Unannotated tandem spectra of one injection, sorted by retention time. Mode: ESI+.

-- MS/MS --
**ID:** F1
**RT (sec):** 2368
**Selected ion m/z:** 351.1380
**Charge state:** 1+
69.0345;0.28
130.0500;0.09
131.9985;0.05
152.0534;0.45
154.0688;0.09
178.0689;0.44
195.0956;0.05
204.7823;0.05
206.0631;0.44
222.0961;0.17
223.0899;1.00
309.8193;0.06

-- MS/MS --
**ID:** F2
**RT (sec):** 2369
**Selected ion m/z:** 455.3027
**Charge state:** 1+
82.9286;0.04
180.7833;0.04
196.2078;0.07
204.1129;0.37
224.2016;0.25
232.1080;1.00
238.2079;0.04
427.3060;0.06
437.2928;0.06
455.3027;0.85

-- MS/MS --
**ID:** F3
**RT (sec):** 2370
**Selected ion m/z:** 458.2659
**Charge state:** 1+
161.0710;0.71
175.0869;0.33
176.0709;0.05
177.0659;1.00
201.0660;0.06
230.0447;0.04
238.1803;0.40
247.0715;0.21
264.1950;0.30
297.7656;0.04
408.2285;0.49
422.2434;0.05
440.2561;0.15
458.2655;0.06

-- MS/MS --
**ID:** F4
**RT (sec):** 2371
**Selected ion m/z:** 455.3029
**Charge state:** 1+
119.0499;0.04
196.2066;0.06
204.1135;0.48
224.2018;0.26
232.1082;1.00
437.2875;0.07
455.3021;0.91

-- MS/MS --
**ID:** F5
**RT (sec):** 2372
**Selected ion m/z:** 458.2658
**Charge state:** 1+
161.0711;0.76
175.0865;0.25
177.0659;1.00
201.0665;0.15
230.0459;0.12
238.1804;0.37
247.0720;0.20
264.1964;0.37
280.1912;0.04
281.8162;0.03
356.2562;0.03
380.2307;0.04
408.2282;0.43
440.2563;0.07

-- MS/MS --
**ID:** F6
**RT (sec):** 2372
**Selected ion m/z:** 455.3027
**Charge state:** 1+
54.9004;0.03
106.9163;0.04
173.9482;0.04
196.2063;0.08
204.1133;0.53
210.8221;0.05
224.2008;0.34
232.1082;1.00
232.7751;0.04
427.3083;0.05
455.3023;0.85

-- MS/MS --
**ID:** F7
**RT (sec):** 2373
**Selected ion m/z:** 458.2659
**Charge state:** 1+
65.0022;0.03
161.0710;0.73
175.0865;0.37
176.0704;0.04
177.0660;1.00
201.0658;0.12
230.0463;0.13
238.1801;0.35
247.0719;0.19
264.1968;0.29
280.1898;0.04
408.2294;0.49
440.2550;0.06
458.2628;0.05

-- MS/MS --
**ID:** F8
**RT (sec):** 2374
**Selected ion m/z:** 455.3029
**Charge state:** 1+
70.0529;0.04
140.0089;0.05
196.2061;0.06
204.1131;0.60
224.2015;0.35
232.1084;1.00
314.0289;0.05
346.3250;0.06
455.3028;0.92

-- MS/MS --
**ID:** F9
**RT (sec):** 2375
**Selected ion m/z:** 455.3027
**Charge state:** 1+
196.2063;0.18
204.1137;0.56
224.2013;0.32
232.1081;0.97
303.8398;0.05
455.3033;1.00

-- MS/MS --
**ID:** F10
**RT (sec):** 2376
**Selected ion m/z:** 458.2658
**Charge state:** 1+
161.0710;0.69
175.0869;0.32
177.0659;1.00
201.0666;0.15
229.0614;0.04
230.0452;0.07
238.1811;0.31
247.0717;0.14
264.1964;0.33
280.1905;0.05
408.2277;0.42
422.2469;0.03
440.1077;0.03
440.2552;0.12

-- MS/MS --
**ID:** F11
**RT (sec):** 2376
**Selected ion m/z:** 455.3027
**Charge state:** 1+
103.9186;0.05
196.2060;0.07
204.1130;0.63
224.2011;0.28
232.1080;0.93
280.2252;0.05
371.7101;0.06
437.2897;0.08
455.3021;1.00

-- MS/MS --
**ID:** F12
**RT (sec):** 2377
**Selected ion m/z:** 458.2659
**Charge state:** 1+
86.9215;0.03
161.0712;0.66
175.0868;0.27
177.0659;1.00
201.0663;0.11
230.0454;0.12
238.1800;0.39
247.0717;0.15
264.1963;0.30
268.0438;0.03
323.0262;0.03
368.1095;0.03
408.2283;0.37
440.2559;0.11

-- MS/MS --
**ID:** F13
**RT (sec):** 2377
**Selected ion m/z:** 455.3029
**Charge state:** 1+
58.0872;0.03
86.9676;0.04
122.1323;0.04
204.1135;0.51
224.2000;0.34
232.1080;0.92
382.7675;0.04
437.2928;0.06
455.3023;1.00

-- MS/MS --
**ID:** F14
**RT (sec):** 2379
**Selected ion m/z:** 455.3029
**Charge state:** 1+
126.8696;0.04
148.0187;0.04
204.1138;0.55
224.2013;0.28
232.1080;0.95
437.2946;0.06
455.3033;1.00

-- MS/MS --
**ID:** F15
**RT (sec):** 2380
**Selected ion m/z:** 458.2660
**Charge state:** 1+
161.0709;0.69
175.0868;0.29
177.0658;1.00
201.0668;0.05
230.0463;0.07
238.1799;0.33
247.0722;0.12
264.1960;0.31
312.7398;0.03
380.2365;0.04
408.2283;0.52
422.2456;0.05
440.2553;0.13
458.2684;0.03

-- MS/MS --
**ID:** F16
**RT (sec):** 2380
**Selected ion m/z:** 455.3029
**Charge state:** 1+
138.1082;0.05
173.0935;0.05
196.2066;0.10
204.1131;0.58
224.2007;0.39
232.1080;1.00
376.1339;0.05
455.3030;0.88

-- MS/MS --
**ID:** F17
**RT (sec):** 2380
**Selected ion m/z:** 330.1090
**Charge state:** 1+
68.0503;0.05
98.0253;0.01
203.0454;0.03
207.1037;0.01
210.0660;0.03
231.0405;0.11
237.9069;0.02
238.0612;0.15
249.0506;0.72
265.8984;0.02
266.0561;0.06
270.0872;1.00
298.0832;0.03
316.0935;0.07

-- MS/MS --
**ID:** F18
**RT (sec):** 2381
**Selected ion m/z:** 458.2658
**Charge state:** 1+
161.0711;0.75
175.0869;0.24
177.0660;1.00
201.0660;0.16
230.0448;0.12
238.1796;0.28
247.0726;0.18
264.1956;0.26
279.3369;0.04
380.2317;0.04
408.2279;0.51
422.2443;0.04
440.2528;0.06
458.2664;0.05

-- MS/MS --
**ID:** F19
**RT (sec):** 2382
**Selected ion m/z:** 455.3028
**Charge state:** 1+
165.8511;0.04
204.1131;0.53
224.2012;0.33
232.1084;1.00
427.3038;0.07
455.3020;0.86

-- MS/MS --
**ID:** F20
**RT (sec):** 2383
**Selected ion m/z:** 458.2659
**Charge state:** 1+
161.0711;0.66
175.0865;0.31
177.0660;1.00
201.0665;0.12
230.0445;0.07
238.1801;0.31
247.0714;0.14
264.1955;0.37
280.1915;0.06
329.8021;0.04
408.2280;0.45
422.2451;0.06
440.2548;0.04
458.2659;0.04

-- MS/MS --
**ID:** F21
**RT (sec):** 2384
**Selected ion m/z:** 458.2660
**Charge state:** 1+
161.0710;0.73
175.0869;0.31
177.0658;1.00
201.0659;0.17
230.0450;0.07
238.1801;0.35
247.0716;0.12
264.1959;0.30
280.1917;0.04
380.2319;0.05
408.2289;0.48
422.2433;0.04
440.2563;0.11
458.2639;0.05

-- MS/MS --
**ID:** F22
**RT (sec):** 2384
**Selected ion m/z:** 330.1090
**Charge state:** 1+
68.0506;0.05
203.0454;0.02
210.0666;0.02
231.0401;0.11
237.9096;0.02
238.0605;0.11
249.0505;0.66
266.0570;0.06
270.0872;1.00
281.1736;0.01
298.0841;0.03
316.0939;0.06

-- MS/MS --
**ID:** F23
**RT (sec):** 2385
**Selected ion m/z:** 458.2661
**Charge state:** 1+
161.0708;0.65
175.0868;0.27
177.0659;1.00
201.0658;0.06
230.0449;0.05
238.1794;0.38
247.0715;0.17
264.1959;0.37
280.1916;0.04
332.8644;0.03
380.2333;0.03
408.2281;0.49
440.2546;0.13
458.2595;0.03

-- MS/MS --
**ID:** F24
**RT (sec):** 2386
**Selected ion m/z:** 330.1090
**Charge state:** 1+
68.0505;0.05
203.0457;0.04
210.0661;0.05
231.0399;0.12
237.9088;0.04
238.0612;0.12
249.0505;0.68
266.0557;0.05
270.0872;1.00
298.0825;0.04
316.0936;0.07

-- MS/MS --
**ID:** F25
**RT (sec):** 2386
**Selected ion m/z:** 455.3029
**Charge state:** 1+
72.9742;0.05
121.1280;0.06
196.2078;0.08
204.1136;0.51
224.2018;0.32
232.1081;1.00
422.0703;0.07
455.3023;0.98

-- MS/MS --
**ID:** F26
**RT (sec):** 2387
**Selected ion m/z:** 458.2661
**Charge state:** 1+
161.0710;0.66
175.0865;0.25
176.0699;0.04
177.0660;1.00
201.0656;0.12
230.0447;0.06
238.1802;0.41
247.0720;0.17
264.1953;0.39
280.1916;0.04
380.2333;0.04
408.2280;0.43
420.4736;0.04
440.2538;0.04

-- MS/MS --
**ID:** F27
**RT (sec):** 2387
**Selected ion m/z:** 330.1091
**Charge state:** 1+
68.0505;0.04
167.8452;0.01
203.0449;0.02
210.0477;0.01
210.0667;0.05
231.0399;0.11
237.9106;0.02
238.0613;0.14
249.0506;0.73
265.8958;0.01
266.0570;0.05
270.0872;1.00
298.0832;0.02
316.0926;0.08

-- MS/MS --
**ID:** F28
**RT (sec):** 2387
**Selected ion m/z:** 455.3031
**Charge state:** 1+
82.9727;0.05
92.9087;0.06
204.1131;0.45
224.2005;0.33
232.1079;1.00
437.2931;0.13
455.3031;0.95

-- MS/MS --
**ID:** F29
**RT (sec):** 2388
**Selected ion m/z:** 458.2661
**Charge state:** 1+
146.8103;0.03
161.0709;0.63
175.0869;0.31
176.0698;0.04
177.0659;1.00
201.0670;0.19
230.0444;0.07
234.1856;0.04
238.1806;0.35
247.0719;0.18
264.1953;0.34
280.1896;0.03
408.2282;0.53
440.2574;0.07

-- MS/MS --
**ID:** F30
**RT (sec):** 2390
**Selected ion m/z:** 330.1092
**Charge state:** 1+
53.9704;0.01
68.0505;0.05
94.8961;0.01
118.0291;0.01
210.0670;0.03
231.0390;0.11
237.9082;0.02
238.0612;0.13
249.0505;0.65
266.0567;0.03
270.0872;1.00
298.0831;0.02
316.0930;0.06

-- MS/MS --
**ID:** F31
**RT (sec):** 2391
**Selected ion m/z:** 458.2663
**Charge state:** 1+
128.0105;0.05
161.0710;0.65
175.0869;0.27
177.0659;1.00
201.0659;0.06
238.1800;0.34
247.0711;0.11
264.1956;0.31
305.9212;0.04
346.1646;0.04
369.4550;0.04
408.2278;0.46
440.2547;0.15
458.2651;0.06

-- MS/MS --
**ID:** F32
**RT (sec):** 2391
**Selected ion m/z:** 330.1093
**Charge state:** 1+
60.9400;0.01
68.0505;0.03
203.0459;0.02
210.0665;0.02
231.0402;0.13
237.9082;0.02
238.0613;0.12
249.0506;0.60
265.8980;0.03
266.0566;0.07
270.0872;1.00
298.0851;0.02
316.0932;0.08

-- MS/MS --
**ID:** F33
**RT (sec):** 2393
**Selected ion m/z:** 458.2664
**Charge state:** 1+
136.9156;0.04
154.0405;0.04
161.0710;0.67
175.0861;0.33
177.0659;1.00
201.0666;0.21
205.0273;0.05
230.0462;0.08
238.1796;0.33
240.0753;0.04
247.0709;0.16
264.1957;0.43
408.2271;0.53
440.2554;0.19

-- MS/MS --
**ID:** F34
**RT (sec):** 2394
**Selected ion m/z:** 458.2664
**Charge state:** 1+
70.0119;0.05
106.0239;0.06
161.0709;0.51
175.0870;0.23
177.0665;1.00
238.1803;0.41
247.0720;0.10
264.1958;0.36
380.2327;0.09
408.2299;0.47
458.2641;0.10

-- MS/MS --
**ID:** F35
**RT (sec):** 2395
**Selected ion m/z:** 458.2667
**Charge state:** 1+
92.9790;0.07
127.8639;0.06
161.0713;0.65
175.0877;0.30
177.0661;1.00
178.9229;0.07
203.0830;0.07
230.0465;0.07
238.1808;0.24
247.0735;0.07
264.1977;0.36
408.2274;0.54
440.2515;0.10
458.2676;0.10

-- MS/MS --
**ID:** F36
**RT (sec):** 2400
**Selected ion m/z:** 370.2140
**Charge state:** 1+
56.9366;0.01
59.8895;0.02
147.0549;0.04
162.0542;0.03
179.0820;0.12
192.1383;1.00
280.9886;0.02
291.3409;0.02
315.7933;0.03
352.2029;0.11

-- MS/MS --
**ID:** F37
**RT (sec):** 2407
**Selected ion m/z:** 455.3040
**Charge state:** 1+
59.0503;0.04
84.9558;0.05
127.9876;0.04
190.0977;0.05
196.2062;0.07
204.1133;0.52
224.2009;0.33
232.1076;1.00
249.1959;0.06
404.8744;0.05
455.3028;0.69

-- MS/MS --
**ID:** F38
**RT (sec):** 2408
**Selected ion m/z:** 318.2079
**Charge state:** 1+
50.9495;0.04
137.9118;0.05
138.9278;0.06
163.1118;0.26
198.2402;0.07
258.1850;1.00
286.1798;0.41
318.2061;0.61

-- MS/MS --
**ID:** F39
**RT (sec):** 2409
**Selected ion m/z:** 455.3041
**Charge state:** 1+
56.0448;0.03
65.9154;0.03
152.9527;0.03
196.2059;0.05
204.1132;0.60
224.2004;0.33
232.1080;1.00
270.7618;0.03
343.0164;0.03
455.3023;0.76

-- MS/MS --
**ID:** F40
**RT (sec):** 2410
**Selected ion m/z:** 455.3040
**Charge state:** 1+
137.9503;0.03
138.0921;0.03
196.2064;0.11
204.1133;0.43
224.2007;0.31
232.1081;1.00
309.2689;0.03
348.4184;0.03
371.8618;0.03
426.7838;0.03
427.3062;0.04
455.3024;0.66

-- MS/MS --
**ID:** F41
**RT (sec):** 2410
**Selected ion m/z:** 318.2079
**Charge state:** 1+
131.0866;0.04
145.1018;0.06
163.1118;0.24
164.9811;0.04
167.0775;0.03
188.1078;0.08
201.1147;0.04
202.1238;0.07
241.1580;0.07
258.1852;1.00
262.1437;0.04
286.1799;0.33
301.1780;0.05
318.2065;0.68

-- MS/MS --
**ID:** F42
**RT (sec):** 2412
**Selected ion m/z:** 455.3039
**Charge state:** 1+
55.9742;0.02
196.2063;0.10
204.1131;0.57
224.2007;0.32
232.1081;1.00
378.0589;0.03
402.3917;0.02
455.3027;0.69

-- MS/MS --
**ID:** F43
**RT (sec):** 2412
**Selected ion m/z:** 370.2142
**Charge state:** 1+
72.9789;0.01
147.0549;0.04
158.9771;0.02
162.0547;0.03
179.0814;0.13
192.1382;1.00
249.7286;0.02
352.2016;0.11
366.8252;0.02

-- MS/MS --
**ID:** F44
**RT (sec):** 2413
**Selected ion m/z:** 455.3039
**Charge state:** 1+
57.9559;0.02
103.0762;0.02
135.8652;0.02
157.1019;0.03
159.0583;0.02
196.2066;0.09
204.1131;0.56
224.2007;0.28
232.1080;1.00
383.2376;0.02
427.3063;0.04
455.3022;0.70

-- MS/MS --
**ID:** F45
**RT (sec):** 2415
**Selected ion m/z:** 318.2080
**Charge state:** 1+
132.0444;0.03
141.0219;0.03
145.1022;0.10
163.1118;0.24
177.1278;0.04
188.1065;0.05
202.1234;0.13
222.1135;0.06
233.1917;0.04
241.1588;0.05
248.1288;0.04
258.1854;1.00
286.1804;0.44
318.2062;0.65

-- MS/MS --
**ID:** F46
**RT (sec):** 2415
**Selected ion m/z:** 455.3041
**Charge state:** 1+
61.0591;0.02
97.9099;0.02
105.9682;0.02
148.1048;0.02
190.0979;0.03
196.2066;0.12
204.1134;0.49
206.1900;0.02
224.2005;0.32
227.1785;0.02
232.1080;1.00
427.3073;0.05
455.3026;0.66

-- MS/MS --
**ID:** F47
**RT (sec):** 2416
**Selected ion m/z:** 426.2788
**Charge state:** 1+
175.0867;0.73
177.0659;0.34
234.1853;0.21
248.2010;0.20
250.2169;0.07
349.2520;0.08
366.2531;0.07
380.2694;1.00
381.2533;0.27
391.2377;0.09
394.2509;0.09
408.2646;0.78
409.2486;0.82
426.2771;0.11

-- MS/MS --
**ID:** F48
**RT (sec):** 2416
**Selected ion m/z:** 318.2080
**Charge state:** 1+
145.1016;0.04
162.0929;0.04
163.1119;0.34
188.1075;0.13
202.1232;0.13
222.1134;0.05
230.1193;0.04
241.1591;0.06
248.1289;0.05
258.1852;1.00
269.1555;0.04
286.1802;0.53
301.1812;0.04
318.2062;0.84

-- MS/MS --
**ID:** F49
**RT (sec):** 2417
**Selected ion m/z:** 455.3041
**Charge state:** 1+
129.1339;0.02
196.2063;0.10
197.8287;0.02
204.1133;0.53
206.1903;0.02
224.2008;0.28
232.1081;1.00
256.7710;0.02
267.0432;0.02
275.3381;0.02
278.2857;0.02
420.9583;0.02
437.2953;0.03
455.3031;0.70

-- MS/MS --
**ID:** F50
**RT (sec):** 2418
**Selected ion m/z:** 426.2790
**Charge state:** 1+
175.0866;0.85
177.0659;0.37
234.1852;0.23
248.2009;0.22
250.2168;0.06
349.2530;0.10
366.2540;0.07
380.2694;1.00
381.2535;0.29
391.2383;0.08
394.2494;0.09
408.2645;0.75
409.2487;0.82
426.2765;0.14

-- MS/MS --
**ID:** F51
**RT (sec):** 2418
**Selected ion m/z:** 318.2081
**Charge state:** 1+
132.0450;0.03
145.1017;0.10
163.1118;0.28
173.1329;0.05
188.1078;0.11
202.1231;0.10
233.1907;0.03
240.1756;0.04
241.1595;0.04
248.1271;0.04
258.1851;1.00
262.1451;0.03
286.1801;0.43
318.2063;0.77

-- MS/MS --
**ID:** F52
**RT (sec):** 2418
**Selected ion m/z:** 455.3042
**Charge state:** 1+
59.0501;0.03
196.2063;0.11
204.1133;0.52
224.2007;0.33
232.1081;1.00
320.7696;0.03
427.3078;0.04
437.2761;0.02
455.3016;0.77

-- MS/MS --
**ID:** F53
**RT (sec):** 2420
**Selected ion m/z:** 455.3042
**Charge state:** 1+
59.0502;0.03
120.8522;0.02
141.1657;0.02
190.0976;0.03
196.2066;0.09
204.1134;0.52
224.2012;0.30
232.1081;1.00
404.9676;0.02
427.3081;0.03
455.3024;0.75

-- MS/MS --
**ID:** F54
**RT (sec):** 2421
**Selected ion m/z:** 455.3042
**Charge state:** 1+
66.9719;0.02
92.9063;0.02
196.2063;0.09
204.1134;0.50
224.2007;0.32
232.1082;1.00
295.8553;0.02
394.2543;0.02
402.7259;0.02
427.3058;0.03
455.3023;0.72

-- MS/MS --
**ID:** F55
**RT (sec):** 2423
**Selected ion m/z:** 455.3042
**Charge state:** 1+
79.8908;0.02
141.8716;0.02
153.9695;0.02
190.0980;0.02
196.2063;0.10
204.1134;0.49
224.2008;0.38
232.1081;1.00
281.1401;0.02
427.3058;0.03
437.2912;0.04
455.3025;0.81

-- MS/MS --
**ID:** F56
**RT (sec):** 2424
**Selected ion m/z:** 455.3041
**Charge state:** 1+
59.0503;0.02
62.9836;0.02
128.9328;0.02
145.0760;0.02
196.2064;0.09
204.1133;0.50
214.0748;0.02
224.2006;0.30
232.1081;1.00
236.8762;0.02
427.3081;0.03
437.2938;0.04
455.3024;0.76

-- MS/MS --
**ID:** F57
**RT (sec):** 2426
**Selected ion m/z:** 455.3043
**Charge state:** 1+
59.0501;0.03
62.9416;0.02
158.1616;0.02
171.0553;0.03
190.0981;0.03
196.2064;0.10
204.1133;0.54
224.2007;0.29
232.1080;1.00
427.3076;0.04
455.3028;0.65

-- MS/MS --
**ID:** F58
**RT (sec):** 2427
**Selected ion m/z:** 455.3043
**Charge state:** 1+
59.0377;0.02
59.0501;0.04
120.8426;0.02
166.1410;0.03
196.2065;0.13
204.1132;0.55
206.1905;0.03
224.2009;0.28
232.1081;1.00
351.8048;0.03
376.2387;0.03
427.3113;0.04
455.3024;0.83

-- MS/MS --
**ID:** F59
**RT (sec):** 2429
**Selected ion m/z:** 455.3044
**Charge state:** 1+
59.0503;0.02
145.0763;0.02
190.0984;0.03
196.2069;0.07
204.1134;0.50
224.2009;0.27
232.1082;1.00
250.9406;0.02
427.3079;0.04
455.3029;0.73

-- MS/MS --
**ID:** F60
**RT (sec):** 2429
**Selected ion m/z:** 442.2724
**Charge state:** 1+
112.8645;0.02
117.9191;0.02
148.9193;0.02
177.0661;1.00
179.1794;0.02
187.0502;0.03
196.2050;0.02
196.8551;0.02
219.0768;0.05
224.2009;0.04
392.2327;0.05
406.2505;0.04
410.2461;0.31
424.2590;0.12

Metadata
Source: Streptomyces coelicolor
MS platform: Diones UltiMate 3000
Preparation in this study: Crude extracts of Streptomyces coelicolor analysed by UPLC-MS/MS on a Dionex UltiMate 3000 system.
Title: Streptomyces data August 2019
